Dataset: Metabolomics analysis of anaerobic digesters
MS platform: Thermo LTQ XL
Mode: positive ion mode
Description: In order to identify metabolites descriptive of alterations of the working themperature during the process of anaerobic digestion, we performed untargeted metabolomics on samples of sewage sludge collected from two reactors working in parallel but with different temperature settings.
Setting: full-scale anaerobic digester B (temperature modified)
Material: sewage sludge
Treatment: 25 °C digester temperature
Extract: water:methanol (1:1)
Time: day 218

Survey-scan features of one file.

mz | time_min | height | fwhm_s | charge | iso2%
453.633 | 11.15 | 4.4e4 | 4 | - | -
524.623 | 11.15 | 3.0e4 | 11 | - | -
606.627 | 11.15 | 2.2e4 | 15 | - | -
452.149 | 11.15 | 2.1e4 | 10 | - | -
284.972 | 11.17 | 2.1e5 | 70 | 1 | -
451.153 | 11.17 | 4.8e4 | 6 | - | -
453.137 | 11.17 | 4.2e4 | 10 | - | -
268.103 | 11.17 | 3.0e4 | 8 | - | -
330.062 | 11.17 | 3.0e4 | 24 | - | -
598.174 | 11.17 | 2.3e4 | 17 | - | -
697.189 | 11.17 | 1.4e4 | 6 | - | -
64.015 | 11.18 | 9.5e4 | 5 | - | -
82.026 | 11.18 | 4.4e4 | 10 | - | -
391.103 | 11.18 | 3.9e4 | 26 | - | -
371.079 | 11.18 | 3.7e4 | 15 | - | -
286.120 | 11.18 | 2.8e4 | 12 | - | -
286.106 | 11.18 | 2.5e4 | 15 | - | -
128.953 | 11.18 | 2.3e4 | 11 | - | -
565.625 | 11.18 | 1.8e4 | 18 | 2 | -
214.084 | 11.18 | 1.7e4 | 22 | - | -
164.106 | 11.18 | 1.6e4 | 11 | - | -
204.141 | 11.20 | 3.0e4 | 54 | - | -
510.057 | 11.20 | 1.1e4 | 16 | - | -
452.635 | 11.21 | 8.2e4 | 23 | - | -
414.077 | 11.21 | 2.6e4 | 7 | - | -
82.945 | 11.21 | 2.6e4 | 11 | - | -
483.622 | 11.23 | 7.1e4 | 14 | 1 | -
308.089 | 11.23 | 7.0e4 | 8 | - | -
308.105 | 11.23 | 6.8e4 | 21 | - | -
332.074 | 11.23 | 6.6e4 | 31 | - | -
597.173 | 11.23 | 5.1e4 | 19 | - | -
412.583 | 11.23 | 2.2e4 | 5 | - | -
96.921 | 11.23 | 1.9e4 | 14 | - | -
593.703 | 11.23 | 1.3e4 | 9 | - | -
344.984 | 11.24 | 9.6e4 | 52 | - | -
463.625 | 11.24 | 7.0e4 | 17 | 2 | -
586.684 | 11.24 | 2.2e4 | 7 | - | -
106.086 | 11.24 | 2.2e4 | 14 | - | -
368.051 | 11.24 | 1.6e4 | 18 | - | -
106.996 | 11.24 | 1.6e4 | 7 | - | -
374.963 | 11.24 | 1.4e4 | 13 | - | -
594.203 | 11.27 | 6.2e4 | 12 | - | -
443.630 | 11.27 | 1.9e4 | 12 | - | -
311.095 | 11.29 | 2.2e4 | 12 | - | -
426.989 | 11.30 | 3.1e4 | 10 | - | -
464.128 | 11.30 | 1.9e4 | 7 | - | -
62.981 | 11.30 | 1.8e4 | 27 | - | -
114.091 | 11.30 | 1.6e4 | 22 | - | -
260.928 | 11.30 | 1.4e4 | 8 | - | -
307.939 | 11.30 | 9.4e3 | 6 | - | -
165.113 | 11.32 | 5.7e4 | 9 | - | -
164.112 | 11.32 | 1.9e4 | 13 | - | -
158.012 | 11.33 | 1.6e4 | 7 | - | -
115.086 | 11.33 | 1.3e4 | 8 | - | -
308.078 | 11.34 | 1.6e4 | 11 | - | -
241.101 | 11.34 | 1.1e4 | 11 | - | -
62.060 | 11.34 | 1.1e4 | 6 | - | -
198.185 | 11.36 | 2.0e4 | 31 | - | -
213.090 | 11.36 | 1.8e4 | 17 | - | -
279.159 | 11.36 | 1.6e4 | 22 | - | -
262.091 | 11.36 | 1.3e4 | 13 | - | -
104.978 | 11.36 | 8.1e3 | 10 | - | -
82.026 | 11.37 | 4.1e4 | 18 | - | -
199.039 | 11.37 | 1.4e4 | 6 | - | -
269.103 | 11.37 | 8.8e3 | 11 | - | -
375.251 | 11.39 | 8.8e3 | 8 | - | -
60.044 | 11.40 | 3.5e5 | 16 | - | -
165.109 | 11.40 | 4.8e4 | 15 | - | -
389.213 | 11.40 | 2.1e4 | 25 | - | -
262.981 | 11.42 | 1.0e5 | 68 | - | -
204.967 | 11.42 | 2.2e4 | 57 | - | -
203.972 | 11.42 | 1.5e4 | 41 | - | -
187.003 | 11.43 | 1.5e4 | 10 | - | -
169.064 | 11.43 | 1.3e4 | 9 | - | -
286.254 | 11.43 | 8.4e3 | 9 | - | -
408.961 | 11.43 | 7.9e3 | 7 | - | -
308.087 | 11.46 | 5.1e4 | 7 | - | -
286.106 | 11.46 | 5.0e4 | 13 | - | -
164.106 | 11.46 | 2.1e4 | 10 | - | -
269.100 | 11.46 | 9.6e3 | 10 | - | -
130.159 | 11.48 | 3.1e5 | 30 | - | -
288.118 | 11.48 | 3.2e4 | 11 | - | -
199.180 | 11.48 | 1.1e4 | 9 | - | -
193.143 | 11.49 | 1.1e4 | 11 | - | -
60.044 | 11.51 | 3.4e5 | 5 | - | -
364.091 | 11.51 | 2.5e4 | 22 | - | -
158.012 | 11.51 | 1.1e4 | 14 | - | -
148.060 | 11.52 | 6.9e4 | 12 | - | -
366.054 | 11.52 | 4.2e4 | 45 | - | -
289.113 | 11.52 | 2.3e4 | 30 | - | -
388.036 | 11.52 | 2.2e4 | 6 | - | -
310.103 | 11.52 | 1.9e4 | 7 | - | -
192.024 | 11.52 | 1.8e4 | 8 | - | -
146.018 | 11.54 | 8.7e4 | 14 | - | -
308.089 | 11.54 | 5.7e4 | 27 | - | -
122.964 | 11.54 | 3.9e4 | 11 | - | -
164.106 | 11.54 | 2.6e4 | 12 | - | -
308.112 | 11.54 | 2.1e4 | 17 | - | -
307.939 | 11.54 | 9.9e3 | 16 | - | -
122.964 | 11.55 | 5.4e4 | 34 | - | -
140.001 | 11.55 | 4.2e4 | 45 | - | -
559.345 | 11.55 | 2.2e4 | 11 | - | -
286.100 | 11.55 | 1.9e4 | 15 | - | -
207.159 | 11.55 | 1.6e4 | 5 | - | -
345.170 | 11.55 | 1.1e4 | 10 | - | -
77.071 | 11.55 | 1.0e4 | 11 | - | -
176.102 | 11.56 | 1.6e4 | 18 | - | -
368.051 | 11.58 | 1.6e4 | 48 | - | -
201.026 | 11.58 | 1.3e4 | 30 | - | -
81.988 | 11.59 | 3.5e4 | 6 | - | -
391.103 | 11.59 | 1.9e4 | 26 | - | -
164.114 | 11.59 | 1.4e4 | 13 | - | -
260.928 | 11.59 | 1.4e4 | 28 | - | -
548.354 | 11.59 | 1.3e4 | 9 | - | -
453.135 | 11.59 | 1.2e4 | 13 | - | -
348.048 | 11.59 | 9.6e3 | 11 | - | -
238.045 | 11.61 | 1.1e4 | 5 | - | -
269.104 | 11.61 | 9.4e3 | 11 | - | -
406.073 | 11.62 | 4.6e4 | 31 | - | -
452.148 | 11.62 | 1.4e4 | 10 | - | -
278.921 | 11.62 | 1.4e4 | 8 | - | -
240.109 | 11.62 | 1.3e4 | 7 | - | -
597.172 | 11.62 | 1.1e4 | 4 | - | -
76.503 | 11.62 | 9.7e3 | 12 | - | -
290.106 | 11.62 | 8.5e3 | 8 | - | -
140.068 | 11.64 | 1.4e4 | 12 | - | -
347.032 | 11.64 | 1.2e4 | 13 | - | -
60.044 | 11.65 | 3.7e5 | 11 | - | -
325.073 | 11.65 | 8.2e4 | 21 | - | -
286.970 | 11.65 | 1.5e4 | 24 | - | -
615.184 | 11.65 | 1.5e4 | 26 | - | -
151.096 | 11.65 | 9.7e3 | 6 | - | -
164.029 | 11.65 | 9.1e3 | 9 | - | -
324.076 | 11.67 | 2.3e4 | 13 | - | -
186.999 | 11.67 | 1.7e4 | 7 | - | -
286.254 | 11.67 | 1.1e4 | 6 | - | -
300.946 | 11.68 | 3.1e4 | 30 | - | -
186.998 | 11.68 | 2.1e4 | 12 | - | -
308.108 | 11.68 | 1.8e4 | 25 | - | -
286.098 | 11.68 | 1.7e4 | 15 | - | -
330.061 | 11.68 | 1.2e4 | 25 | - | -
82.026 | 11.70 | 3.2e4 | 19 | - | -
346.051 | 11.71 | 8.1e4 | 42 | - | -
594.202 | 11.71 | 7.9e4 | 25 | - | -
104.996 | 11.71 | 1.9e4 | 9 | - | -
283.070 | 11.71 | 1.6e4 | 9 | - | -
65.012 | 11.71 | 1.3e4 | 6 | - | -
408.054 | 11.71 | 1.3e4 | 6 | - | -
510.057 | 11.71 | 1.1e4 | 16 | - | -
388.036 | 11.71 | 8.6e3 | 5 | - | -
212.086 | 11.73 | 5.5e4 | 19 | - | -
278.955 | 11.73 | 3.2e4 | 14 | - | -
428.055 | 11.73 | 2.9e4 | 24 | - | -
286.128 | 11.73 | 2.5e4 | 26 | - | -
138.938 | 11.73 | 2.4e4 | 5 | - | -
199.039 | 11.73 | 1.5e4 | 26 | - | -
326.066 | 11.74 | 8.1e4 | 14 | - | -
288.117 | 11.74 | 3.8e4 | 29 | - | -
386.073 | 11.74 | 3.2e4 | 9 | - | -
239.043 | 11.74 | 2.0e4 | 13 | - | -
451.654 | 11.74 | 1.0e4 | 4 | - | -
105.000 | 11.74 | 9.8e3 | 8 | - | -
218.943 | 11.75 | 5.1e4 | 41 | - | -
360.958 | 11.75 | 2.1e4 | 26 | - | -
326.074 | 11.75 | 1.8e4 | 16 | - | -
80.993 | 11.75 | 1.7e4 | 6 | - | -
288.121 | 11.75 | 1.3e4 | 10 | - | -
269.100 | 11.75 | 1.2e4 | 8 | - | -
217.061 | 11.77 | 9.6e4 | 14 | - | -
104.070 | 11.77 | 8.6e4 | 9 | - | -
596.201 | 11.77 | 1.6e4 | 17 | - | -
98.918 | 11.78 | 1.2e4 | 56 | - | -
165.109 | 11.80 | 6.6e4 | 21 | - | -
76.075 | 11.80 | 2.7e4 | 19 | - | -
611.172 | 11.80 | 2.3e4 | 37 | - | -
136.940 | 11.81 | 2.0e5 | 58 | - | -
180.987 | 11.81 | 4.0e4 | 8 | - | -
212.106 | 11.81 | 3.0e4 | 14 | - | -
220.941 | 11.81 | 1.2e4 | 12 | - | -
307.939 | 11.81 | 1.1e4 | 15 | - | -
195.079 | 11.83 | 2.3e5 | 14 | - | -
192.141 | 11.83 | 9.0e4 | 48 | - | -
451.149 | 11.83 | 6.0e4 | 20 | - | -
286.120 | 11.83 | 5.2e4 | 34 | - | -
286.106 | 11.83 | 5.2e4 | 29 | - | -
594.702 | 11.83 | 1.1e4 | 18 | - | -
308.090 | 11.84 | 5.8e4 | 13 | - | -
233.035 | 11.84 | 2.9e4 | 15 | - | -
311.096 | 11.86 | 1.9e4 | 11 | - | -
268.098 | 11.87 | 2.7e4 | 8 | - | -
463.303 | 11.87 | 1.2e4 | 12 | - | -
308.253 | 11.87 | 9.9e3 | 7 | - | -
325.073 | 11.89 | 1.3e5 | 19 | - | -
382.028 | 11.89 | 2.4e4 | 27 | - | -
324.060 | 11.89 | 1.5e4 | 23 | - | -
196.083 | 11.89 | 1.4e4 | 9 | - | -
204.967 | 11.89 | 1.4e4 | 23 | - | -
121.974 | 11.89 | 1.3e4 | 9 | - | -
326.067 | 11.90 | 8.5e4 | 19 | - | -
197.075 | 11.90 | 1.1e4 | 9 | - | -
193.144 | 11.90 | 9.3e3 | 7 | - | -
345.166 | 11.92 | 2.0e4 | 8 | - | -
332.074 | 11.92 | 1.7e4 | 23 | - | -
100.112 | 11.92 | 1.1e4 | 13 | - | -
165.109 | 11.93 | 6.6e4 | 10 | - | -
104.070 | 11.93 | 3.6e4 | 8 | - | -
82.026 | 11.93 | 2.7e4 | 21 | - | -
164.106 | 11.93 | 2.2e4 | 7 | - | -
278.921 | 11.93 | 1.3e4 | 24 | - | -
426.987 | 11.93 | 1.1e4 | 6 | - | -
176.139 | 11.93 | 9.1e3 | 6 | - | -
450.649 | 11.95 | 1.6e5 | 46 | 1 | -
609.175 | 11.95 | 8.4e4 | 61 | - | -
595.197 | 11.95 | 4.6e4 | 55 | - | -
269.099 | 11.95 | 1.3e4 | 14 | - | -
256.973 | 11.95 | 7.9e3 | 4 | - | -
80.948 | 11.96 | 3.4e4 | 17 | - | -
593.703 | 11.96 | 3.2e4 | 33 | - | -
158.996 | 11.96 | 2.6e4 | 6 | - | -
308.078 | 11.96 | 1.9e4 | 19 | - | -
254.157 | 11.96 | 8.8e3 | 9 | - | -
308.111 | 11.99 | 1.7e4 | 31 | - | -
286.137 | 11.99 | 1.2e4 | 8 | - | -
123.091 | 12.01 | 6.2e4 | 21 | - | -
286.133 | 12.01 | 1.1e4 | 11 | - | -
594.204 | 12.02 | 7.7e4 | 42 | - | -
458.635 | 12.02 | 7.2e4 | 40 | - | -
286.098 | 12.02 | 2.4e4 | 19 | - | -
308.081 | 12.02 | 1.7e4 | 4 | - | -
507.328 | 12.02 | 9.5e3 | 10 | - | -
158.153 | 12.02 | 8.9e3 | 6 | - | -
165.109 | 12.03 | 8.7e4 | 4 | - | -
268.103 | 12.03 | 4.3e4 | 64 | - | -
391.284 | 12.03 | 1.1e4 | 18 | - | -
489.637 | 12.03 | 1.0e4 | 7 | - | -
96.921 | 12.05 | 3.4e4 | 35 | - | -
289.113 | 12.06 | 3.2e4 | 4 | - | -
286.124 | 12.06 | 2.4e4 | 8 | - | -
610.178 | 12.06 | 2.3e4 | 42 | - | -
214.084 | 12.06 | 1.9e4 | 14 | - | -
277.062 | 12.06 | 1.8e4 | 11 | - | -
151.096 | 12.06 | 1.4e4 | 26 | - | -
286.092 | 12.06 | 1.1e4 | 9 | - | -
237.944 | 12.06 | 9.3e3 | 6 | - | -
459.137 | 12.08 | 2.7e4 | 42 | - | -
308.113 | 12.08 | 1.5e4 | 14 | - | -
308.080 | 12.08 | 1.2e4 | 7 | - | -
266.157 | 12.08 | 9.9e3 | 14 | - | -
324.075 | 12.09 | 3.9e4 | 20 | - | -
64.017 | 12.09 | 3.0e4 | 4 | - | -
104.990 | 12.09 | 2.5e4 | 8 | - | -
594.701 | 12.09 | 1.3e4 | 7 | - | -
286.106 | 12.11 | 5.3e4 | 36 | - | -
345.170 | 12.11 | 4.2e4 | 42 | - | -
601.689 | 12.11 | 3.1e4 | 9 | 2 | -
170.128 | 12.11 | 2.7e4 | 42 | - | -
571.220 | 12.11 | 1.2e4 | 31 | - | -
269.106 | 12.11 | 9.7e3 | 7 | - | -
308.253 | 12.11 | 8.2e3 | 5 | - | -
162.951 | 12.11 | 7.9e3 | 12 | - | -
326.067 | 12.12 | 9.1e4 | 15 | - | -
324.060 | 12.12 | 1.3e4 | 6 | - | -
602.687 | 12.12 | 1.0e4 | 10 | - | -
451.651 | 12.14 | 2.0e4 | 21 | - | -
90.091 | 12.14 | 8.5e3 | 9 | - | -
471.354 | 12.15 | 3.1e4 | 9 | - | -
324.061 | 12.15 | 2.1e4 | 16 | - | -
325.073 | 12.18 | 1.4e5 | 28 | - | -
165.109 | 12.18 | 1.1e5 | 11 | - | -
88.075 | 12.20 | 1.6e5 | 55 | - | -
346.163 | 12.20 | 2.5e4 | 48 | - | -
452.148 | 12.20 | 1.4e4 | 43 | - | -
327.071 | 12.20 | 1.3e4 | 31 | - | -
451.151 | 12.21 | 6.0e4 | 19 | - | -
287.121 | 12.21 | 2.1e4 | 12 | - | -
194.741 | 12.21 | 1.1e4 | 73 | - | -
601.189 | 12.23 | 3.5e4 | 13 | - | -
64.018 | 12.23 | 1.1e4 | 9 | - | -
467.124 | 12.24 | 8.1e3 | 13 | - | -
308.088 | 12.26 | 3.7e4 | 19 | - | -
451.213 | 12.26 | 1.3e4 | 16 | - | -
288.110 | 12.29 | 3.3e5 | 108 | - | -
123.091 | 12.29 | 7.2e4 | 16 | - | -
459.634 | 12.29 | 2.9e4 | 29 | 2 | -
176.139 | 12.29 | 1.6e4 | 16 | - | -
90.091 | 12.29 | 1.0e4 | 7 | - | -
80.948 | 12.30 | 2.3e4 | 16 | - | -
384.025 | 12.30 | 1.1e4 | 28 | - | -
165.109 | 12.31 | 1.4e5 | 6 | - | -
326.068 | 12.31 | 1.0e5 | 21 | - | -
96.921 | 12.31 | 2.8e4 | 37 | - | -
218.943 | 12.33 | 2.4e4 | 19 | - | -
132.101 | 12.33 | 9.0e3 | 4 | - | -
148.060 | 12.33 | 8.9e3 | 7 | - | -
193.142 | 12.34 | 1.0e4 | 11 | - | -
328.064 | 12.34 | 8.5e3 | 10 | - | -
286.120 | 12.36 | 9.8e4 | 8 | - | -
286.106 | 12.36 | 9.1e4 | 16 | - | -
458.637 | 12.36 | 5.3e4 | 18 | - | -
268.103 | 12.36 | 5.0e4 | 44 | - | -
697.522 | 12.36 | 3.3e4 | 13 | - | -
308.104 | 12.36 | 3.2e4 | 15 | - | -
59.059 | 12.36 | 2.4e4 | 8 | - | -
324.061 | 12.36 | 2.2e4 | 10 | - | -
286.090 | 12.36 | 1.5e4 | 17 | - | -
286.137 | 12.36 | 1.4e4 | 12 | - | -
114.091 | 12.39 | 1.7e4 | 61 | - | -
698.526 | 12.40 | 1.9e4 | 8 | - | -
193.144 | 12.40 | 1.3e4 | 20 | - | -
217.104 | 12.40 | 9.3e3 | 7 | - | -
105.995 | 12.40 | 9.3e3 | 4 | - | -
324.075 | 12.42 | 3.1e4 | 21 | - | -
286.126 | 12.42 | 2.5e4 | 28 | - | -
286.254 | 12.42 | 1.4e4 | 90 | - | -
345.165 | 12.42 | 1.3e4 | 15 | - | -
308.110 | 12.43 | 1.1e4 | 19 | - | -
146.094 | 12.43 | 1.1e4 | 7 | - | -
163.132 | 12.45 | 8.6e3 | 12 | - | -
553.208 | 12.46 | 1.2e4 | 10 | - | -
270.093 | 12.46 | 9.7e3 | 18 | - | -
164.103 | 12.48 | 2.2e4 | 4 | - | -
99.091 | 12.48 | 1.7e4 | 10 | - | -
269.100 | 12.48 | 1.6e4 | 12 | - | -
266.157 | 12.48 | 1.4e4 | 35 | - | -
237.944 | 12.48 | 9.5e3 | 22 | - | -
146.099 | 12.48 | 8.8e3 | 19 | - | -
206.157 | 12.48 | 8.1e3 | 7 | - | -
449.216 | 12.49 | 6.6e4 | 85 | - | -
77.071 | 12.49 | 1.4e4 | 46 | - | -
473.340 | 12.52 | 1.4e4 | 9 | - | -
165.109 | 12.54 | 1.7e5 | 13 | - | -
268.097 | 12.54 | 4.4e4 | 10 | - | -
214.084 | 12.54 | 1.7e4 | 18 | - | -
168.123 | 12.54 | 1.1e4 | 13 | - | -
325.073 | 12.55 | 1.3e5 | 11 | - | -
164.105 | 12.55 | 3.6e4 | 5 | - | -
123.091 | 12.57 | 1.1e5 | 18 | - | -
308.101 | 12.57 | 4.0e4 | 10 | - | -
308.088 | 12.57 | 1.9e4 | 12 | - | -
310.100 | 12.58 | 1.9e4 | 10 | - | -
246.206 | 12.58 | 1.8e4 | 22 | - | -
360.958 | 12.58 | 8.4e3 | 10 | - | -
74.096 | 12.60 | 2.5e5 | 39 | - | -
286.129 | 12.61 | 2.5e4 | 30 | - | -
165.109 | 12.64 | 1.9e5 | 7 | - | -
402.047 | 12.64 | 1.8e4 | 38 | - | -
459.636 | 12.65 | 2.2e4 | 28 | 2 | -
100.112 | 12.65 | 1.0e4 | 27 | - | -
370.295 | 12.65 | 8.3e3 | 7 | - | -
325.073 | 12.67 | 1.1e5 | 31 | - | -
364.091 | 12.68 | 5.8e4 | 107 | - | -
114.091 | 12.68 | 1.8e4 | 35 | - | -
466.623 | 12.68 | 8.8e3 | 13 | - | -
286.183 | 12.70 | 1.2e4 | 19 | - | -
105.995 | 12.70 | 7.8e3 | 11 | - | -
270.094 | 12.71 | 1.9e4 | 12 | - | -
601.689 | 12.71 | 1.0e4 | 7 | - | -
269.097 | 12.71 | 7.9e3 | 5 | - | -
123.091 | 12.73 | 1.6e5 | 12 | - | -
136.940 | 12.73 | 1.2e5 | 36 | - | -
286.044 | 12.73 | 1.1e4 | 31 | - | -
64.017 | 12.73 | 7.8e3 | 8 | - | -
286.120 | 12.74 | 6.9e4 | 16 | - | -
286.107 | 12.74 | 6.0e4 | 16 | - | -
286.122 | 12.74 | 4.6e4 | 17 | - | -
288.117 | 12.74 | 4.4e4 | 7 | - | -
324.078 | 12.74 | 2.3e4 | 34 | - | -
324.060 | 12.74 | 1.8e4 | 14 | - | -
308.089 | 12.74 | 1.8e4 | 15 | - | -
256.973 | 12.74 | 1.0e4 | 14 | - | -
241.049 | 12.74 | 9.9e3 | 13 | - | -
326.067 | 12.76 | 8.5e4 | 26 | - | -
222.152 | 12.76 | 2.3e4 | 50 | - | -
288.202 | 12.76 | 1.7e4 | 18 | - | -
324.078 | 12.76 | 1.5e4 | 22 | - | -
199.180 | 12.77 | 1.2e4 | 69 | - | -
463.302 | 12.79 | 1.9e4 | 12 | - | -
346.052 | 12.79 | 1.8e4 | 21 | - | -
164.140 | 12.79 | 1.5e4 | 39 | - | -
243.287 | 12.79 | 1.5e4 | 8 | - | -
338.967 | 12.79 | 9.3e3 | 11 | - | -
384.025 | 12.79 | 7.9e3 | 12 | - | -
74.096 | 12.80 | 2.3e5 | 6 | 1 | -
178.125 | 12.80 | 7.0e4 | 49 | - | -
287.121 | 12.80 | 1.5e4 | 10 | - | -
286.132 | 12.80 | 1.5e4 | 7 | - | -
163.132 | 12.80 | 1.2e4 | 6 | - | -
81.988 | 12.83 | 4.9e4 | 39 | - | -
308.102 | 12.83 | 3.5e4 | 4 | - | -
345.170 | 12.85 | 2.1e4 | 12 | - | -
611.171 | 12.86 | 8.7e3 | 8 | - | -
118.086 | 12.88 | 2.0e4 | 41 | - | -
112.895 | 12.88 | 1.3e4 | 64 | - | -
83.060 | 12.88 | 1.1e4 | 14 | - | -
466.623 | 12.89 | 9.9e3 | 8 | - | -
165.109 | 12.91 | 2.9e5 | 15 | - | -
204.141 | 12.91 | 3.4e4 | 70 | - | -
601.189 | 12.91 | 1.2e4 | 8 | - | -
77.003 | 12.91 | 9.7e3 | 5 | - | -
166.116 | 12.91 | 9.7e3 | 11 | - | -
